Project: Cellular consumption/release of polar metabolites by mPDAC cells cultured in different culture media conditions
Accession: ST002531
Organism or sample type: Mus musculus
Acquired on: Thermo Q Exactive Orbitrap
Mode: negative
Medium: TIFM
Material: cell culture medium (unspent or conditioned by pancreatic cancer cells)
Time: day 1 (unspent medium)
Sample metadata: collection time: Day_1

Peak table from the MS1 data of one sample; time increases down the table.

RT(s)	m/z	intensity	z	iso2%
10	423.952	2.4e4	-	-
14	94.993	2.0e4	-	-
16	334.952	2.1e4	-	-
21	94.994	2.2e4	-	-
25	76.971	1.2e5	-	-
26	865.179	2.0e4	-	-
35	141.925	3.6e4	-	-
36	334.953	2.1e4	-	-
37	115.005	3.4e4	-	-
38	96.978	1.4e5	-	-
38	423.912	2.1e4	-	-
40	420.858	2.1e4	-	-
43	122.969	5.2e4	-	-
43	136.045	3.1e4	-	-
44	159.472	3.2e4	-	-
44	104.005	2.6e4	-	-
44	85.005	2.0e4	-	-
46	94.978	3.9e4	-	-
47	76.971	1.1e5	-	-
48	141.925	3.4e4	-	-
52	637.876	2.5e4	-	-
52	553.740	2.0e4	-	-
58	499.153	2.5e4	-	-
59	310.905	2.2e4	-	-
60	117.930	9.0e4	-	-
60	159.468	3.3e4	-	-
61	171.068	2.0e4	-	-
63	76.971	1.3e5	-	-
65	77.015	7.0e4	-	-
65	94.985	3.2e4	-	-
66	115.005	3.4e4	-	-
68	137.992	2.0e4	-	-
69	423.941	3.0e4	-	-
72	100.041	1.9e4	-	-
77	174.956	3.2e4	-	-
78	637.876	2.9e4	-	-
78	334.954	2.1e4	-	-
80	141.925	3.9e4	-	-
80	159.471	3.0e4	-	-
81	115.922	3.2e4	-	-
82	137.942	2.8e4	-	-
85	277.966	3.0e4	-	-
88	232.927	5.6e4	-	-
89	485.137	2.5e4	-	-
91	411.093	4.9e4	-	-
91	105.937	3.9e4	-	-
91	162.962	3.0e4	-	-
92	93.010	2.1e4	-	-
94	637.855	2.5e4	-	-
99	94.985	2.9e4	-	-
99	248.082	2.3e4	-	-
100	76.971	1.4e5	-	-
100	173.959	5.8e4	1	-
100	184.970	3.4e4	-	-
100	637.866	2.3e4	-	-
104	208.936	3.7e4	-	-
104	143.917	3.6e4	-	-
106	795.624	3.0e4	-	-
108	124.008	9.2e4	-	-
108	91.041	5.6e4	-	-
108	152.004	5.5e4	-	-
108	123.990	5.3e4	-	-
108	238.111	4.3e4	-	-
108	822.633	4.2e4	-	-
110	796.627	1.7e5	-	-
110	826.664	1.2e5	-	-
110	904.696	1.1e5	-	-
110	479.290	6.9e4	-	-
111	239.062	2.6e5	-	-
111	656.431	2.2e5	-	-
111	159.407	1.2e5	-	-
111	811.708	9.6e4	-	-
111	871.695	9.3e4	-	-
112	785.647	2.6e5	-	-
112	321.213	2.3e5	-	-
112	878.688	1.9e5	-	-
112	775.627	1.7e5	-	-
112	807.677	1.4e5	-	-
112	383.301	8.6e4	-	-
113	294.185	2.6e5	-	-
113	752.645	2.2e5	-	-
113	423.945	2.1e5	-	-
113	340.206	2.1e5	-	-
113	96.978	1.9e5	-	-
113	797.638	1.6e5	-	-
113	98.808	1.2e5	-	-
113	152.924	1.1e5	-	-
113	668.071	1.1e5	-	-
113	192.224	1.1e5	-	-
113	307.197	1.1e5	-	-
113	385.336	1.0e5	-	-
113	211.099	9.7e4	-	-
113	75.477	9.4e4	-	-
113	77.288	9.3e4	-	-
115	684.554	2.6e5	-	-
115	395.248	2.3e5	-	-
115	337.208	2.2e5	-	-
115	523.381	2.1e5	-	-
115	373.172	2.0e5	-	-
115	210.349	2.0e5	-	-
